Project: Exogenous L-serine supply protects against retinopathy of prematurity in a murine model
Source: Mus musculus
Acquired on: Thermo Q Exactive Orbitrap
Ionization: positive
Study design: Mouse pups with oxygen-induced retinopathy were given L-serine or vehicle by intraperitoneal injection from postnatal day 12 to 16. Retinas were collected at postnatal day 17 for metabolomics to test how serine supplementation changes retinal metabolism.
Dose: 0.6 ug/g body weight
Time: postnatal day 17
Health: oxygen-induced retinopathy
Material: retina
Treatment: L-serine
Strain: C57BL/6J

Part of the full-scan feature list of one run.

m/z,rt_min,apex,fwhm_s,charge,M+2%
78.3573,8.70,2.7e4,27,-,-
152.0811,8.70,2.6e4,26,-,-
172.0396,8.70,2.4e4,13,-,-
417.1229,8.72,8.2e4,10,-,-
228.0347,8.72,7.6e4,11,-,-
224.0578,8.72,6.7e4,14,-,-
98.0715,8.72,5.5e4,23,-,-
141.1383,8.72,4.7e4,42,-,-
100.0508,8.72,3.9e4,14,-,-
111.0592,8.72,3.5e4,14,-,-
207.0166,8.72,2.6e4,23,-,-
112.0726,8.74,7.3e4,4,-,-
194.0214,8.74,5.5e4,14,-,-
100.0396,8.74,2.5e4,16,-,-
112.0288,8.77,1.0e5,15,-,-
169.0350,8.77,3.4e4,8,-,-
132.0947,8.79,1.8e5,10,-,-
150.0910,8.79,1.4e5,11,-,-
177.0873,8.79,1.2e5,11,-,-
113.0476,8.79,1.1e5,8,-,-
111.0555,8.79,5.4e4,15,-,-
228.0969,8.79,5.4e4,13,-,-
202.1178,8.79,5.1e4,14,-,-
139.0195,8.79,4.7e4,11,-,-
282.0475,8.81,2.0e5,10,1,6
509.1583,8.81,5.0e4,9,-,-
95.0243,8.81,5.0e4,14,-,-
94.0403,8.81,4.6e4,12,-,-
182.0476,8.81,3.4e4,12,-,-
102.0715,8.81,2.3e4,10,-,-
93.0451,8.84,1.7e5,10,-,-
269.1063,8.84,5.8e4,52,-,-
172.0961,8.84,5.5e4,18,-,-
140.0469,8.84,4.1e4,7,-,-
256.0958,8.84,2.7e4,17,-,-
512.1722,8.84,2.5e4,14,-,-
113.1074,8.88,1.9e5,58,-,-
139.1225,8.88,8.8e4,70,-,-
112.0736,8.88,5.7e4,10,-,-
114.0549,8.88,5.5e4,15,-,-
138.0426,8.88,2.3e4,19,-,-
378.1315,8.91,4.6e4,11,-,-
161.0916,8.91,3.1e4,10,-,-
159.0760,8.91,2.9e4,11,-,-
147.0104,8.93,1.1e5,71,-,-
80.9483,8.93,3.7e4,14,-,-
197.9877,8.95,1.8e5,11,-,-
156.9835,8.95,5.2e4,14,-,-
223.0444,8.97,8.6e4,40,-,-
199.0080,8.97,5.0e4,12,-,-
130.0608,8.97,4.7e4,8,-,-
713.0638,8.97,3.7e4,8,-,-
715.0592,8.97,3.1e4,8,-,-
174.9718,8.97,2.9e4,11,-,-
202.0701,8.97,2.5e4,9,-,-
95.0607,9.00,2.5e5,10,1,-
152.0894,9.00,2.3e5,15,-,-
188.0367,9.00,1.1e5,39,-,-
250.9867,9.00,5.3e4,22,-,-
186.0754,9.00,4.8e4,17,-,-
179.0399,9.00,3.9e4,4,-,-
144.0653,9.00,3.7e4,13,-,-
222.0963,9.00,3.6e4,16,-,-
177.0429,9.00,3.2e4,5,-,-
150.0770,9.00,3.1e4,15,-,-
190.0565,9.00,2.7e4,18,-,-
81.0452,9.02,2.2e5,11,1,-
240.1081,9.02,1.1e5,11,-,-
388.0709,9.02,9.7e4,7,-,-
86.0605,9.04,8.7e4,30,-,-
206.0473,9.04,5.2e4,13,-,-
164.0912,9.04,2.3e4,15,-,-
217.1175,9.06,1.4e5,9,-,-
129.1020,9.06,5.1e4,17,-,-
310.1135,9.09,8.2e4,11,1,-
322.0361,9.09,7.0e4,11,-,-
527.1827,9.09,5.0e4,17,-,-
305.0096,9.09,5.0e4,9,-,-
170.0640,9.09,3.1e4,26,-,-
379.1271,9.09,3.0e4,9,-,-
372.1976,9.09,2.4e4,18,-,-
147.0759,9.09,2.2e4,12,-,-
119.0161,9.11,2.2e5,12,-,-
152.0911,9.11,1.7e5,7,1,-
284.0106,9.11,1.6e5,11,1,-
103.9554,9.11,8.5e4,8,-,-
346.0533,9.11,5.1e4,11,-,-
136.0424,9.11,3.8e4,12,-,-
154.0433,9.11,2.6e4,14,-,-
136.0138,9.11,2.5e4,16,-,-
398.1295,9.11,2.4e4,9,-,-
109.0510,9.13,3.8e4,19,-,-
220.0629,9.13,2.8e4,12,-,-
430.1555,9.15,7.2e4,14,1,-
160.0963,9.15,6.5e4,12,-,-
134.0459,9.15,6.2e4,14,-,-
128.0453,9.15,4.0e4,17,-,-
98.0967,9.15,2.7e4,37,-,-
78.3566,9.15,2.4e4,14,-,-
90.0553,9.17,2.0e5,9,-,-
291.1173,9.17,1.8e5,9,1,-
327.0069,9.17,3.7e4,28,-,-
287.1054,9.17,2.6e4,14,-,-
404.1219,9.17,2.5e4,13,-,-
284.1857,9.20,1.2e5,9,1,-
155.0422,9.20,2.6e4,9,-,-
589.1714,9.22,2.3e5,18,1,5
605.1447,9.22,6.0e4,18,1,-
152.0214,9.24,2.3e5,5,-,-
574.0930,9.24,1.5e5,8,1,-
83.0608,9.24,5.4e4,63,-,-
144.1326,9.24,4.8e4,8,-,-
257.1235,9.24,3.0e4,17,-,-
198.1230,9.24,2.4e4,26,-,-
300.1195,9.26,1.3e5,13,-,-
212.0910,9.26,4.8e4,13,-,-
457.1890,9.26,2.4e4,10,-,-
188.0910,9.26,2.3e4,9,-,-
120.0655,9.28,1.0e5,10,-,-
224.1120,9.28,8.6e4,16,-,-
174.0380,9.28,6.8e4,36,-,-
227.1129,9.28,4.1e4,19,-,-
244.0475,9.28,3.6e4,9,-,-
267.1328,9.30,8.9e4,12,1,-
113.0346,9.33,9.0e4,9,-,-
95.0243,9.33,5.2e4,12,-,-
145.0141,9.35,2.5e4,8,-,-
273.0474,9.35,2.5e4,9,-,-
145.9788,9.35,2.3e4,22,-,-
334.1385,9.37,2.0e5,9,1,-
88.0509,9.37,4.8e4,38,-,-
257.0734,9.37,4.1e4,10,-,-
246.0939,9.37,3.9e4,12,-,-
123.9642,9.37,3.7e4,22,-,-
254.0795,9.37,2.2e4,12,-,-
307.0428,9.39,4.4e4,6,-,-
144.9499,9.39,3.6e4,20,-,-
103.1232,9.39,2.5e4,26,-,-
243.1694,9.41,8.9e4,12,-,-
139.0975,9.41,6.7e4,13,-,-
254.0683,9.41,6.7e4,10,-,-
132.9644,9.41,2.8e4,8,-,-
96.0811,9.43,3.1e4,102,-,-
244.0781,9.46,9.4e4,20,-,-
204.1641,9.46,8.9e4,14,-,-
229.0495,9.48,1.6e5,23,-,-
84.6718,9.48,1.3e5,7,-,-
85.0145,9.48,1.2e5,10,-,-
157.2576,9.48,8.8e4,14,-,-
126.0548,9.48,7.0e4,5,-,-
263.0367,9.48,7.0e4,7,-,-
279.5694,9.48,6.6e4,9,-,-
91.6862,9.48,6.1e4,7,-,-
78.3254,9.48,5.4e4,18,-,-
68.0761,9.48,5.3e4,14,-,-
100.6438,9.48,4.8e4,16,-,-
102.0910,9.50,2.3e5,12,-,-
78.3574,9.50,1.7e5,14,-,-
204.2812,9.50,1.6e5,15,-,-
162.1119,9.50,1.2e5,15,-,-
204.9273,9.50,8.5e4,15,-,-
78.3560,9.50,7.7e4,14,-,-
226.4533,9.50,7.3e4,11,-,-
78.3592,9.50,7.2e4,14,-,-
88.4565,9.50,6.8e4,16,-,-
91.2053,9.50,6.5e4,12,-,-
170.0959,9.50,5.9e4,46,-,-
78.3880,9.50,5.7e4,15,-,-
78.7596,9.50,4.4e4,6,-,-
78.3769,9.50,4.2e4,14,-,-
96.9710,9.50,4.1e4,14,-,-
407.2378,9.53,2.2e5,8,-,-
203.3222,9.53,2.0e5,10,-,-
81.0452,9.53,2.0e5,12,-,-
100.1118,9.53,1.9e5,14,-,-
98.9841,9.53,1.5e5,6,-,-
235.1642,9.53,1.4e5,8,-,-
84.6717,9.53,1.4e5,7,-,-
69.8924,9.53,1.2e5,11,-,-
100.6454,9.53,1.2e5,12,-,-
133.9951,9.53,1.1e5,15,-,-
157.2590,9.53,1.0e5,11,-,-
353.8323,9.53,1.0e5,14,-,-
629.0344,9.53,8.9e4,12,-,-
115.5372,9.53,8.5e4,12,-,-
117.7340,9.53,8.0e4,10,-,-
88.3992,9.53,7.5e4,15,-,-
905.8220,9.53,7.4e4,18,-,-
118.4395,9.53,7.3e4,14,-,-
489.6984,9.53,7.2e4,12,-,-
83.7909,9.53,7.1e4,15,-,-
69.8662,9.53,6.2e4,10,-,-
102.0897,9.53,6.0e4,14,-,-
81.5195,9.53,5.4e4,17,-,-
84.5087,9.53,5.4e4,14,-,-
79.9248,9.53,4.8e4,16,-,-
100.6007,9.53,4.7e4,10,-,-
84.2138,9.53,3.9e4,15,-,-
78.3569,9.55,1.4e5,14,-,-
203.3237,9.55,1.4e5,14,-,-
239.0004,9.55,1.3e5,30,-,-
69.8928,9.55,1.2e5,10,-,-
88.4576,9.55,1.2e5,11,-,-
462.1522,9.55,1.1e5,16,-,-
78.3565,9.55,9.7e4,11,-,-
187.1498,9.55,9.6e4,11,-,-
69.8917,9.55,8.8e4,14,-,-
78.3262,9.55,8.4e4,7,-,-
629.0447,9.55,8.1e4,18,-,-
203.9181,9.55,8.0e4,15,-,-
291.0205,9.55,7.4e4,8,-,-
69.8666,9.55,7.2e4,14,-,-
69.0116,9.55,6.9e4,14,-,-
118.4415,9.55,6.4e4,8,-,-
86.1590,9.55,6.3e4,14,-,-
82.9538,9.55,6.1e4,14,-,-
115.5923,9.55,5.4e4,11,-,-
94.3991,9.55,5.3e4,12,-,-
88.4590,9.55,5.1e4,14,-,-
115.4812,9.55,4.9e4,16,-,-
81.1166,9.55,4.8e4,12,-,-
94.6516,9.55,4.5e4,15,-,-
69.9184,9.55,4.4e4,14,-,-
77.2451,9.55,4.3e4,13,-,-
87.4927,9.55,4.2e4,10,-,-
86.3786,9.55,3.7e4,16,-,-
203.3184,9.58,1.7e5,14,-,-
204.9307,9.58,1.7e5,14,-,-
258.1075,9.58,1.2e5,13,-,-
139.0175,9.58,9.8e4,134,-,-
115.5359,9.58,8.3e4,11,-,-
204.2716,9.58,7.9e4,11,-,-
279.5727,9.58,7.6e4,16,-,-
574.7147,9.58,7.4e4,14,-,-
285.0122,9.58,6.3e4,7,-,-
69.8935,9.58,6.2e4,8,-,-
221.8846,9.58,6.2e4,12,-,-
87.2680,9.58,6.1e4,9,-,-
88.4583,9.58,5.8e4,17,-,-
82.1299,9.58,5.8e4,14,-,-
83.3709,9.58,5.8e4,12,-,-
100.6464,9.58,5.6e4,19,-,-
79.5334,9.58,5.3e4,15,-,-
93.8970,9.58,4.4e4,12,-,-
126.0660,9.60,2.6e5,11,-,-
98.9844,9.60,2.4e5,7,-,-
160.0600,9.60,2.0e5,7,-,-
84.0812,9.60,1.3e5,8,-,-
188.0366,9.60,8.5e4,33,-,-
187.1516,9.60,7.9e4,10,-,-
117.7322,9.60,7.6e4,10,-,-
827.5727,9.60,6.4e4,7,-,-
67.3108,9.60,6.2e4,8,-,-
88.8579,9.60,5.8e4,16,-,-
305.0459,9.60,5.4e4,8,-,-
100.1109,9.60,5.1e4,16,-,-
74.0242,9.62,1.6e5,11,-,-
103.9555,9.62,1.2e5,28,-,-
78.3267,9.62,3.8e4,10,-,-
172.0962,9.62,3.4e4,14,-,-
91.6862,9.64,4.9e4,8,-,-
249.0529,9.66,2.5e5,10,-,-
102.0911,9.66,6.8e4,4,-,-
223.0443,9.66,6.4e4,66,-,-
250.9866,9.66,3.9e4,10,-,-
123.0844,9.66,3.9e4,16,-,-
199.0085,9.66,3.5e4,9,-,-
247.1277,9.68,1.8e5,8,-,-
103.9556,9.68,1.3e5,24,-,-
666.1305,9.68,1.1e5,9,-,-
281.0473,9.68,8.1e4,24,-,-
240.0526,9.68,7.4e4,13,-,-
371.3142,9.68,6.6e4,128,-,-
115.0947,9.68,3.7e4,18,-,-
122.0961,9.68,2.6e4,29,-,-
189.0725,9.70,1.0e5,7,-,-
179.0040,9.70,6.9e4,7,-,-
310.1302,9.70,2.3e4,36,-,-
181.0634,9.74,2.1e5,12,-,-
183.0427,9.74,2.1e5,12,-,-
126.0218,9.74,9.7e4,9,-,-
219.0466,9.74,5.7e4,10,-,-
227.0062,9.74,4.5e4,10,-,-
137.6071,9.74,3.9e4,9,-,-
92.0493,9.74,3.8e4,9,-,-
170.0641,9.74,3.5e4,20,-,-
133.0759,9.76,1.2e5,12,-,-
139.0870,9.76,6.6e4,12,-,-
196.0627,9.76,6.6e4,6,-,-
246.0939,9.76,5.7e4,12,-,-
249.1454,9.76,4.8e4,9,-,-
349.0732,9.76,4.6e4,20,-,-
169.0716,9.76,4.1e4,12,-,-
190.0604,9.76,3.5e4,18,-,-
206.1013,9.76,3.4e4,9,-,-
163.9804,9.76,3.3e4,10,-,-
226.4531,9.76,2.9e4,16,-,-
279.1176,9.76,2.8e4,13,-,-
238.0853,9.76,2.4e4,9,-,-
149.0227,9.78,2.1e5,9,-,-
224.0939,9.78,1.5e5,63,-,-
185.9622,9.78,1.4e5,15,-,-
248.2187,9.78,9.5e4,13,-,-
93.0571,9.78,6.9e4,12,-,-
143.9944,9.78,6.7e4,10,-,-
110.0601,9.78,6.7e4,10,-,-
224.1120,9.78,6.5e4,10,-,-
332.0747,9.78,6.5e4,8,-,-
141.1381,9.78,6.3e4,17,-,-
96.0810,9.78,5.6e4,19,-,-
119.0922,9.78,5.5e4,12,-,-
205.0243,9.78,5.0e4,10,-,-
242.1569,9.78,4.8e4,123,-,-
114.0662,9.78,4.3e4,20,-,-
137.6097,9.78,4.0e4,9,-,-
115.5379,9.78,3.9e4,16,-,-
138.5012,9.78,3.8e4,9,-,-
100.6464,9.78,3.2e4,18,-,-
327.0068,9.78,3.1e4,98,-,-
219.0965,9.81,1.3e5,12,-,-
147.0102,9.81,1.1e5,37,-,-
283.1155,9.81,7.0e4,9,-,-
76.0884,9.81,6.7e4,13,-,-
80.0499,9.81,6.0e4,19,-,-
133.9957,9.81,3.5e4,16,-,-
936.5888,9.81,2.9e4,7,-,-
127.0864,9.81,2.8e4,17,-,-
89.1076,9.81,2.6e4,21,-,-
574.7182,9.81,2.5e4,6,-,-
160.1074,9.83,8.3e4,14,-,-
333.0848,9.83,3.3e4,10,-,-
168.0651,9.83,3.2e4,20,-,-
905.8099,9.83,2.4e4,18,-,-
194.8854,9.83,2.4e4,47,-,-
69.0115,9.83,2.3e4,10,-,-
157.0602,9.83,2.3e4,27,-,-
182.1245,9.86,2.4e5,11,-,-
123.0966,9.86,1.4e5,12,-,-
136.1037,9.86,1.1e5,10,-,-
165.0919,9.86,6.9e4,11,-,-
123.0683,9.86,5.6e4,14,-,-
363.1535,9.86,3.8e4,11,-,-
462.1541,9.86,3.7e4,14,-,-
145.0131,9.86,3.7e4,24,-,-
201.9361,9.86,3.5e4,12,-,-
141.0641,9.86,2.9e4,15,-,-
88.4595,9.86,2.8e4,16,-,-
72.0700,9.88,2.0e5,9,-,-
220.0360,9.88,5.3e4,11,-,-
77.0792,9.88,4.3e4,13,-,-
79.0421,9.88,4.0e4,16,-,-
124.0744,9.88,3.9e4,12,-,-
291.1537,9.88,3.4e4,8,-,-
574.7065,9.88,3.0e4,11,-,-
69.8933,9.88,2.9e4,7,-,-
204.0625,9.91,2.5e5,14,1,-
137.0594,9.91,1.8e5,11,-,-
322.1054,9.91,1.0e5,10,-,-
310.2575,9.91,6.1e4,20,-,-
342.0718,9.91,5.9e4,11,-,-
320.0897,9.91,5.6e4,18,-,-
225.1259,9.91,4.8e4,17,-,-
419.3141,9.91,3.7e4,16,-,-
146.1535,9.91,3.4e4,20,-,-
108.0809,9.91,3.1e4,10,-,-
126.0724,9.91,3.0e4,15,-,-
78.3591,9.91,2.7e4,18,-,-
194.1119,9.91,2.4e4,7,-,-
204.1326,9.93,2.4e5,9,-,-
118.1091,9.93,1.8e5,6,-,-
103.0544,9.93,1.7e5,12,-,-
101.0695,9.93,1.5e5,14,-,-
134.0597,9.93,1.0e5,8,-,-
144.0958,9.93,1.0e5,12,-,-
109.0649,9.93,9.6e4,12,-,-
129.0914,9.93,5.7e4,11,-,-
214.0894,9.93,3.8e4,8,-,-
137.0724,9.93,3.5e4,14,-,-
252.1080,9.93,3.0e4,24,-,-
94.0416,9.93,2.9e4,14,-,-
155.0700,9.93,2.9e4,15,-,-
185.0525,9.93,2.8e4,10,-,-
160.1801,9.93,2.5e4,14,-,-
186.1845,9.93,2.4e4,13,-,-
183.1279,9.93,2.4e4,8,-,-
163.0707,9.93,2.3e4,12,-,-
156.0737,9.96,2.4e5,11,-,-
194.0440,9.96,2.0e5,5,-,-
173.0809,9.96,8.6e4,11,-,-
183.0777,9.96,8.0e4,14,-,-
130.9662,9.96,7.7e4,125,-,-
243.1078,9.96,7.6e4,14,-,-
213.0974,9.96,7.3e4,10,-,-
107.0493,9.96,7.2e4,10,-,-
260.0574,9.96,6.6e4,14,-,-
212.0632,9.96,6.2e4,11,-,-
234.0963,9.96,5.4e4,10,-,-
129.0640,9.96,3.8e4,14,-,-
140.0701,9.96,3.1e4,8,-,-
175.1183,9.96,2.8e4,14,-,-
